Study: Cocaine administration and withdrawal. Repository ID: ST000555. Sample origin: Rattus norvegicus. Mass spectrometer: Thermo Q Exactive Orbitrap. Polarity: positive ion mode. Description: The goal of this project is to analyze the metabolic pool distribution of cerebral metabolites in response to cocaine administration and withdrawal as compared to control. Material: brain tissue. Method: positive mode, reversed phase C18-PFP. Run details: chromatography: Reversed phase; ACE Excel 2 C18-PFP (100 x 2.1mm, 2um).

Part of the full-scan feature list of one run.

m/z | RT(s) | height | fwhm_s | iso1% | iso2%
615.6 | 334 | 4.5e4 | 4 | - | -
836.5 | 334 | 4.3e4 | 3 | - | -
915.3 | 334 | 4.3e4 | 2 | - | -
308.4 | 334 | 3.9e4 | 2 | - | -
729.1 | 334 | 1.5e5 | 2 | - | -
721.4 | 334 | 4.2e4 | 5 | - | -
639.2 | 334 | 4.1e4 | 7 | - | -
405.3 | 334 | 1.0e5 | 2 | - | -
780.4 | 334 | 1.0e5 | 2 | 77 | -
510.4 | 334 | 8.2e4 | 2 | - | -
830.7 | 334 | 5.0e4 | 2 | - | -
406.4 | 334 | 4.6e4 | 2 | - | -
718.4 | 335 | 1.6e5 | 4 | 60 | -
279.2 | 335 | 1.6e5 | 2 | - | -
301.3 | 335 | 1.3e5 | 3 | - | -
333.2 | 335 | 1.0e5 | 3 | - | -
335.3 | 335 | 9.9e4 | 2 | - | -
297.2 | 335 | 9.3e4 | 2 | - | -
96.9 | 335 | 9.1e4 | 2 | - | -
782.4 | 335 | 8.3e4 | 2 | - | -
760.5 | 335 | 8.3e4 | 2 | 56 | -
733.6 | 335 | 6.7e4 | 2 | - | -
829.9 | 335 | 5.5e4 | 2 | - | -
828.8 | 335 | 5.3e4 | 4 | - | -
618.7 | 335 | 5.3e4 | 2 | - | -
521.7 | 335 | 5.1e4 | 2 | - | -
532.4 | 335 | 4.7e4 | 3 | - | -
449.4 | 335 | 4.4e4 | 6 | - | -
341.2 | 335 | 7.1e4 | 2 | - | -
449.6 | 335 | 6.9e4 | 5 | - | -
754.5 | 335 | 5.8e4 | 5 | 75 | -
365.3 | 336 | 9.3e4 | 2 | 27 | -
489.0 | 336 | 4.3e4 | 2 | - | -
434.3 | 336 | 4.5e4 | 3 | - | -
490.0 | 336 | 4.2e4 | 6 | - | -
602.5 | 336 | 4.1e4 | 13 | - | -
439.2 | 336 | 1.1e5 | 2 | 33 | -
438.4 | 336 | 4.7e4 | 4 | - | -
662.2 | 336 | 4.1e4 | 2 | - | -
256.6 | 337 | 1.1e5 | 2 | - | -
282.5 | 337 | 8.1e4 | 6 | - | -
497.8 | 337 | 6.0e4 | 2 | - | -
690.1 | 337 | 6.0e4 | 4 | - | -
484.3 | 337 | 4.8e4 | 3 | - | -
500.3 | 337 | 4.5e4 | 7 | - | -
455.6 | 337 | 9.4e4 | 4 | - | -
397.5 | 337 | 6.0e4 | 3 | - | -
593.3 | 337 | 4.7e4 | 6 | - | -
343.0 | 338 | 1.1e5 | 2 | - | -
345.1 | 338 | 8.0e4 | 3 | - | -
547.4 | 338 | 7.9e4 | 3 | - | -
329.4 | 338 | 7.1e4 | 3 | - | -
563.3 | 338 | 6.8e4 | 2 | - | -
619.5 | 338 | 5.4e4 | 11 | - | -
655.7 | 338 | 5.2e4 | 6 | - | -
104.3 | 338 | 5.2e4 | 3 | - | -
558.3 | 338 | 5.2e4 | 3 | - | -
385.2 | 338 | 4.9e4 | 3 | - | -
723.2 | 338 | 4.8e4 | 3 | 72 | -
567.3 | 338 | 4.7e4 | 3 | - | -
203.1 | 338 | 4.3e4 | 4 | - | -
633.4 | 338 | 4.3e4 | 3 | 65 | -
564.3 | 338 | 4.3e4 | 4 | - | -
881.7 | 338 | 4.3e4 | 6 | - | -
584.1 | 338 | 4.3e4 | 4 | - | -
754.6 | 338 | 4.2e4 | 4 | - | -
585.3 | 338 | 4.2e4 | 6 | - | -
460.4 | 338 | 1.5e5 | 2 | - | -
167.2 | 338 | 1.4e5 | 7 | - | -
96.9 | 338 | 1.0e5 | 2 | - | -
565.2 | 338 | 8.5e4 | 3 | - | -
571.2 | 338 | 8.1e4 | 3 | 35 | -
344.2 | 338 | 7.1e4 | 2 | - | -
363.2 | 338 | 6.8e4 | 4 | - | -
574.3 | 338 | 6.1e4 | 2 | - | -
573.3 | 338 | 6.0e4 | 2 | - | -
340.4 | 338 | 6.0e4 | 2 | - | -
342.1 | 338 | 5.8e4 | 2 | - | -
464.5 | 338 | 5.2e4 | 4 | - | -
482.4 | 338 | 5.1e4 | 3 | - | -
255.2 | 338 | 4.8e4 | 3 | - | -
561.8 | 338 | 4.6e4 | 2 | - | -
575.4 | 338 | 4.6e4 | 4 | - | -
801.3 | 338 | 4.2e4 | 2 | - | -
620.6 | 338 | 4.1e4 | 8 | - | -
459.4 | 338 | 4.0e4 | 3 | - | -
687.5 | 338 | 3.9e4 | 2 | 55 | -
635.5 | 338 | 3.9e4 | 4 | - | -
708.5 | 339 | 1.1e5 | 4 | - | -
648.4 | 339 | 8.5e4 | 3 | - | -
614.3 | 339 | 6.9e4 | 3 | - | -
710.3 | 339 | 6.2e4 | 5 | - | -
495.4 | 339 | 3.9e4 | 8 | - | -
708.3 | 339 | 1.4e5 | 3 | - | -
682.4 | 339 | 6.7e4 | 3 | - | -
711.0 | 339 | 6.2e4 | 2 | - | -
683.3 | 339 | 5.4e4 | 4 | - | -
331.2 | 340 | 1.6e5 | 2 | - | -
717.4 | 340 | 1.2e5 | 3 | - | -
684.0 | 340 | 8.2e4 | 2 | - | -
613.5 | 340 | 6.7e4 | 6 | - | -
707.6 | 340 | 5.4e4 | 3 | - | -
691.4 | 340 | 5.3e4 | 8 | - | -
656.4 | 340 | 5.1e4 | 3 | - | -
413.3 | 340 | 5.0e4 | 5 | - | -
369.3 | 340 | 4.8e4 | 2 | - | -
681.5 | 340 | 4.4e4 | 3 | - | -
753.1 | 340 | 4.3e4 | 3 | - | -
391.2 | 340 | 4.0e4 | 6 | - | -
674.5 | 340 | 3.9e4 | 4 | - | -
662.7 | 340 | 8.6e4 | 4 | - | -
361.2 | 340 | 7.6e4 | 2 | - | -
664.2 | 340 | 5.9e4 | 3 | - | -
367.2 | 340 | 5.6e4 | 3 | - | -
661.7 | 340 | 5.2e4 | 8 | - | -
670.5 | 340 | 5.1e4 | 4 | - | -
500.8 | 340 | 4.9e4 | 2 | - | -
424.1 | 341 | 1.6e5 | 2 | 42 | -
429.4 | 341 | 1.1e5 | 2 | 28 | -
475.6 | 341 | 4.6e4 | 5 | - | -
452.4 | 341 | 4.1e4 | 9 | - | -
458.3 | 341 | 9.3e4 | 2 | - | -
470.3 | 341 | 8.6e4 | 2 | 40 | -
475.4 | 341 | 7.9e4 | 4 | - | -
566.4 | 341 | 6.8e4 | 5 | - | -
729.5 | 341 | 6.6e4 | 3 | - | -
783.5 | 341 | 6.5e4 | 4 | 46 | -
915.6 | 341 | 5.2e4 | 4 | 93 | -
701.2 | 341 | 5.1e4 | 4 | - | -
973.9 | 341 | 4.3e4 | 3 | - | -
622.5 | 341 | 4.0e4 | 6 | - | -
339.3 | 342 | 1.7e5 | 2 | - | -
538.2 | 342 | 1.2e5 | 4 | 52 | -
731.9 | 342 | 1.1e5 | 1 | - | -
728.5 | 342 | 6.1e4 | 2 | - | -
724.3 | 342 | 5.9e4 | 2 | - | -
742.2 | 342 | 5.4e4 | 2 | - | -
954.7 | 342 | 5.2e4 | 2 | 55 | -
463.4 | 342 | 5.1e4 | 3 | - | -
395.2 | 342 | 5.0e4 | 3 | - | -
453.3 | 342 | 5.0e4 | 4 | - | -
554.4 | 342 | 4.7e4 | 3 | 55 | -
705.3 | 342 | 4.3e4 | 14 | - | -
693.0 | 342 | 4.1e4 | 3 | - | -
700.5 | 342 | 4.0e4 | 2 | - | -
389.1 | 342 | 6.4e4 | 3 | - | -
616.3 | 342 | 5.7e4 | 4 | 56 | -
566.2 | 342 | 5.6e4 | 4 | - | -
636.4 | 342 | 5.1e4 | 4 | - | -
568.3 | 342 | 4.5e4 | 5 | - | -
969.0 | 342 | 4.2e4 | 2 | - | -
723.0 | 342 | 3.9e4 | 5 | - | -
744.5 | 342 | 1.5e5 | 5 | 46 | -
546.4 | 342 | 1.2e5 | 2 | 32 | -
716.3 | 342 | 1.1e5 | 3 | - | -
524.4 | 342 | 1.0e5 | 2 | 33 | -
281.2 | 342 | 8.8e4 | 3 | - | -
337.3 | 342 | 7.4e4 | 3 | - | -
723.5 | 342 | 5.9e4 | 5 | - | -
490.6 | 342 | 5.4e4 | 3 | - | -
560.7 | 342 | 5.4e4 | 2 | - | -
675.4 | 342 | 5.3e4 | 4 | - | -
663.4 | 342 | 5.0e4 | 9 | - | -
548.2 | 342 | 4.9e4 | 2 | - | -
589.4 | 342 | 4.9e4 | 3 | - | -
759.4 | 342 | 4.9e4 | 4 | 54 | -
617.1 | 342 | 4.9e4 | 3 | 51 | -
476.7 | 342 | 4.8e4 | 4 | - | -
664.7 | 342 | 4.5e4 | 2 | - | -
314.3 | 342 | 4.4e4 | 3 | - | -
366.3 | 342 | 4.4e4 | 3 | - | -
748.6 | 342 | 4.1e4 | 3 | - | -
303.3 | 343 | 8.9e4 | 3 | - | -
780.6 | 343 | 5.9e4 | 3 | - | -
625.3 | 343 | 4.1e4 | 4 | - | -
614.1 | 343 | 1.4e5 | 4 | 57 | -
362.1 | 343 | 7.2e4 | 3 | - | -
96.6 | 344 | 8.7e4 | 3 | - | -
97.2 | 344 | 4.0e4 | 4 | - | -
721.2 | 344 | 1.5e5 | 2 | 34 | -
361.3 | 344 | 8.3e4 | 3 | - | -
745.7 | 344 | 5.0e4 | 2 | - | -
720.6 | 345 | 4.5e4 | 6 | - | -
370.4 | 345 | 7.7e4 | 4 | - | -
308.3 | 345 | 5.5e4 | 4 | - | -
400.2 | 345 | 4.1e4 | 3 | - | -
324.2 | 346 | 1.7e5 | 2 | 32 | -
329.3 | 346 | 1.1e5 | 2 | 33 | -
307.3 | 346 | 7.7e4 | 2 | - | -
369.3 | 346 | 6.0e4 | 2 | - | -
651.4 | 346 | 4.1e4 | 3 | - | -
315.1 | 346 | 9.6e4 | 2 | - | -
484.3 | 346 | 7.7e4 | 3 | - | -
489.4 | 346 | 5.2e4 | 3 | - | -
256.8 | 347 | 6.3e4 | 7 | - | -
332.2 | 347 | 7.9e4 | 2 | - | -
199.0 | 347 | 7.7e4 | 7 | - | -
462.4 | 347 | 9.7e4 | 2 | - | -
165.0 | 347 | 4.6e4 | 7 | - | -
201.0 | 348 | 4.1e4 | 8 | - | -
370.1 | 348 | 6.6e4 | 2 | - | -
758.4 | 348 | 4.4e4 | 4 | - | -
716.4 | 349 | 1.3e5 | 3 | 53 | -
615.6 | 349 | 8.7e4 | 4 | - | -
780.5 | 349 | 7.7e4 | 2 | - | -
602.4 | 349 | 5.7e4 | 8 | - | -
807.3 | 349 | 5.6e4 | 2 | - | -
632.2 | 349 | 1.3e5 | 4 | 43 | -
375.3 | 349 | 1.2e5 | 3 | - | -
606.4 | 349 | 1.1e5 | 5 | - | -
637.6 | 349 | 1.0e5 | 4 | 51 | -
607.6 | 349 | 9.8e4 | 8 | - | -
374.3 | 349 | 9.7e4 | 3 | - | -
557.0 | 349 | 9.5e4 | 2 | 29 | 21
600.4 | 349 | 8.4e4 | 2 | 57 | -
881.7 | 349 | 6.8e4 | 3 | 69 | -
917.9 | 349 | 6.5e4 | 3 | 61 | -
640.5 | 349 | 6.5e4 | 2 | - | -
582.5 | 349 | 6.0e4 | 6 | - | -
301.3 | 349 | 6.0e4 | 2 | 29 | -
480.3 | 349 | 5.5e4 | 4 | - | -
914.6 | 349 | 5.2e4 | 4 | 61 | -
920.2 | 349 | 5.1e4 | 3 | - | -
676.4 | 349 | 4.8e4 | 3 | - | -
919.6 | 349 | 4.8e4 | 4 | 72 | -
589.4 | 349 | 4.7e4 | 5 | - | -
551.3 | 349 | 4.7e4 | 3 | - | -
671.5 | 349 | 4.7e4 | 3 | - | -
905.6 | 349 | 4.6e4 | 3 | 58 | -
203.2 | 349 | 4.6e4 | 10 | - | -
447.4 | 349 | 4.4e4 | 3 | - | -
461.4 | 349 | 4.3e4 | 3 | - | -
385.1 | 349 | 4.2e4 | 7 | - | -
386.1 | 349 | 4.1e4 | 3 | - | -
599.4 | 350 | 1.1e5 | 3 | - | -
793.2 | 350 | 7.9e4 | 3 | 51 | -
806.9 | 350 | 6.5e4 | 3 | - | -
284.4 | 350 | 5.9e4 | 2 | - | -
639.5 | 350 | 5.5e4 | 4 | - | -
614.2 | 350 | 4.9e4 | 5 | - | -
397.2 | 350 | 4.8e4 | 2 | - | -
585.9 | 350 | 4.5e4 | 5 | - | -
597.5 | 350 | 4.5e4 | 4 | - | -
556.2 | 350 | 4.4e4 | 5 | - | -
877.2 | 350 | 4.0e4 | 4 | - | -
355.4 | 350 | 1.5e5 | 2 | 33 | -
350.2 | 350 | 1.2e5 | 3 | 38 | -
405.7 | 350 | 1.2e5 | 2 | - | -
815.7 | 350 | 1.1e5 | 3 | 51 | -
675.5 | 350 | 5.4e4 | 5 | - | -
466.5 | 350 | 4.6e4 | 5 | - | -
96.9 | 351 | 9.5e4 | 7 | - | -
379.2 | 351 | 6.7e4 | 6 | - | -
593.4 | 351 | 6.1e4 | 3 | - | -
591.4 | 351 | 5.4e4 | 7 | - | -
605.4 | 351 | 5.4e4 | 6 | - | -
809.6 | 351 | 5.2e4 | 3 | - | -
468.3 | 351 | 4.5e4 | 2 | - | -
744.6 | 351 | 4.0e4 | 7 | - | -
693.5 | 351 | 3.9e4 | 4 | - | -
623.2 | 351 | 5.0e4 | 3 | - | -
493.0 | 351 | 4.7e4 | 6 | - | -
866.2 | 351 | 4.5e4 | 4 | - | -
586.3 | 351 | 4.1e4 | 6 | - | -
627.2 | 351 | 1.5e5 | 3 | 58 | -
621.2 | 351 | 1.2e5 | 3 | 35 | -
619.5 | 351 | 1.1e5 | 2 | 53 | -
283.3 | 351 | 7.4e4 | 3 | - | -
369.0 | 351 | 5.5e4 | 5 | - | -
305.3 | 351 | 5.1e4 | 2 | - | -
931.6 | 351 | 4.4e4 | 4 | 74 | -
629.3 | 352 | 1.0e5 | 3 | 53 | -
631.4 | 352 | 7.5e4 | 3 | - | -
933.7 | 352 | 6.3e4 | 3 | 81 | -
407.3 | 352 | 6.1e4 | 4 | - | -
885.7 | 352 | 5.8e4 | 5 | - | -
613.4 | 352 | 5.0e4 | 10 | - | -
582.2 | 352 | 4.5e4 | 3 | - | -
623.4 | 352 | 4.0e4 | 5 | - | -
649.5 | 352 | 4.0e4 | 5 | - | -
609.4 | 352 | 1.4e5 | 5 | - | -
618.5 | 352 | 1.1e5 | 3 | - | -
885.1 | 352 | 9.9e4 | 2 | 44 | 27
603.4 | 352 | 9.3e4 | 3 | 58 | -
890.2 | 352 | 8.9e4 | 3 | 51 | -
802.8 | 352 | 7.7e4 | 2 | 36 | -
865.6 | 352 | 7.3e4 | 5 | - | -
770.6 | 352 | 6.2e4 | 3 | 71 | -
959.8 | 352 | 5.9e4 | 2 | 59 | -
478.6 | 352 | 5.6e4 | 3 | - | -
384.4 | 352 | 5.2e4 | 2 | - | -
114.2 | 352 | 4.8e4 | 22 | - | -
907.5 | 352 | 4.6e4 | 7 | 50 | -
641.7 | 352 | 4.6e4 | 5 | - | -
149.2 | 352 | 4.1e4 | 2 | - | -
518.1 | 352 | 4.1e4 | 5 | - | -
710.3 | 352 | 4.1e4 | 5 | 70 | -
727.5 | 352 | 4.0e4 | 3 | - | -
371.1 | 353 | 1.5e5 | 3 | - | -
737.5 | 353 | 1.1e5 | 3 | - | -
372.2 | 353 | 6.3e4 | 3 | - | -
492.3 | 353 | 5.8e4 | 6 | - | -
747.6 | 353 | 5.4e4 | 2 | - | -
972.5 | 353 | 5.3e4 | 2 | - | -
783.1 | 353 | 5.2e4 | 2 | 70 | -
776.7 | 353 | 5.1e4 | 3 | - | -
455.3 | 353 | 4.3e4 | 11 | - | -
103.2 | 353 | 4.0e4 | 12 | - | -
387.3 | 353 | 9.8e4 | 3 | - | -
660.1 | 353 | 5.2e4 | 6 | - | -
750.6 | 353 | 5.0e4 | 3 | - | -
256.8 | 354 | 5.3e4 | 5 | - | -
204.2 | 354 | 4.5e4 | 14 | - | -
404.1 | 354 | 1.2e5 | 2 | 33 | -
660.3 | 354 | 6.9e4 | 4 | 68 | -
180.2 | 355 | 6.0e4 | 15 | - | -
199.0 | 356 | 6.5e4 | 5 | - | -
288.3 | 356 | 6.0e4 | 5 | - | -
450.3 | 356 | 1.1e5 | 3 | - | -
882.3 | 356 | 5.1e4 | 2 | 82 | -
742.3 | 356 | 4.7e4 | 4 | - | -
826.5 | 357 | 1.4e5 | 3 | 41 | -
673.2 | 357 | 5.4e4 | 3 | - | -
825.5 | 357 | 4.0e4 | 3 | - | -
818.5 | 357 | 1.4e5 | 3 | - | -
603.5 | 357 | 1.2e5 | 3 | - | -
898.0 | 357 | 9.4e4 | 3 | - | -
429.8 | 357 | 4.8e4 | 2 | - | -
874.5 | 357 | 4.5e4 | 3 | 65 | -
817.4 | 357 | 4.2e4 | 3 | - | -
998.9 | 357 | 4.2e4 | 4 | 61 | -
898.5 | 358 | 1.0e5 | 2 | - | -
409.5 | 358 | 1.0e5 | 3 | - | -
510.1 | 358 | 4.9e4 | 3 | - | -
727.5 | 358 | 4.3e4 | 2 | - | -
822.0 | 358 | 4.1e4 | 4 | 55 | -
890.6 | 358 | 4.1e4 | 3 | - | -
887.5 | 358 | 4.0e4 | 3 | - | -
505.2 | 358 | 1.3e5 | 2 | - | -
900.1 | 358 | 1.3e5 | 3 | 85 | -
427.3 | 358 | 1.3e5 | 2 | 46 | -
495.6 | 358 | 1.2e5 | 3 | 35 | -
688.3 | 358 | 1.2e5 | 2 | 47 | -
899.0 | 358 | 1.1e5 | 3 | - | -
687.4 | 358 | 9.8e4 | 4 | - | -
694.7 | 358 | 6.9e4 | 3 | 56 | -
800.3 | 358 | 6.4e4 | 2 | - | -
494.4 | 358 | 5.4e4 | 3 | - | -
686.1 | 358 | 5.4e4 | 2 | 62 | -
884.9 | 358 | 5.3e4 | 1 | - | -
660.8 | 358 | 4.7e4 | 2 | - | -
724.5 | 358 | 4.6e4 | 2 | - | -
696.5 | 358 | 4.2e4 | 2 | - | -
693.7 | 358 | 4.1e4 | 3 | - | -
439.4 | 358 | 3.9e4 | 3 | - | -
507.2 | 359 | 1.1e5 | 2 | 49 | 20
506.3 | 359 | 8.4e4 | 2 | - | -
690.5 | 359 | 5.3e4 | 2 | - | -
332.7 | 360 | 1.5e5 | 2 | 32 | -
206.0 | 360 | 1.5e5 | 3 | - | -
334.7 | 360 | 6.3e4 | 3 | - | -
522.3 | 360 | 4.7e4 | 12 | - | -
393.0 | 360 | 4.3e4 | 3 | - | -
382.9 | 360 | 4.2e4 | 3 | - | -
176.1 | 360 | 1.3e5 | 3 | - | -
288.4 | 360 | 1.0e5 | 4 | - | -
328.1 | 360 | 9.4e4 | 3 | - | -
274.7 | 360 | 7.8e4 | 3 | - | -
288.9 | 360 | 7.6e4 | 4 | - | -
279.2 | 360 | 6.2e4 | 21 | - | -
390.9 | 360 | 5.5e4 | 2 | - | -
203.2 | 360 | 5.0e4 | 5 | - | -
242.8 | 360 | 5.0e4 | 3 | - | -
358.6 | 360 | 4.2e4 | 2 | - | -
384.9 | 360 | 4.0e4 | 3 | - | -
262.9 | 360 | 4.0e4 | 6 | - | -
271.0 | 360 | 4.0e4 | 7 | - | -
254.6 | 361 | 4.0e4 | 3 | - | -
288.0 | 361 | 4.0e4 | 3 | - | -
612.2 | 362 | 1.0e5 | 5 | 55 | -
660.3 | 362 | 4.2e4 | 7 | 56 | -
409.1 | 363 | 7.2e4 | 2 | - | -
532.2 | 365 | 6.2e4 | 4 | 46 | 27
413.0 | 365 | 6.0e4 | 4 | - | -
593.5 | 365 | 4.6e4 | 8 | - | -
642.3 | 365 | 4.4e4 | 4 | - | -
520.1 | 365 | 3.9e4 | 4 | - | -
410.5 | 366 | 8.8e4 | 4 | - | -
607.6 | 366 | 8.4e4 | 4 | - | -
376.1 | 366 | 6.2e4 | 8 | - | -
664.9 | 366 | 6.0e4 | 2 | - | -
694.2 | 366 | 4.3e4 | 2 | - | -
402.1 | 366 | 4.3e4 | 4 | - | -
413.9 | 366 | 4.0e4 | 3 | - | -
393.1 | 366 | 1.4e5 | 3 | - | -
663.1 | 366 | 9.0e4 | 3 | 55 | -
411.0 | 366 | 8.2e4 | 4 | - | -
412.2 | 366 | 7.4e4 | 4 | - | -
489.3 | 366 | 5.3e4 | 3 | 33 | -
692.8 | 366 | 5.2e4 | 3 | - | -
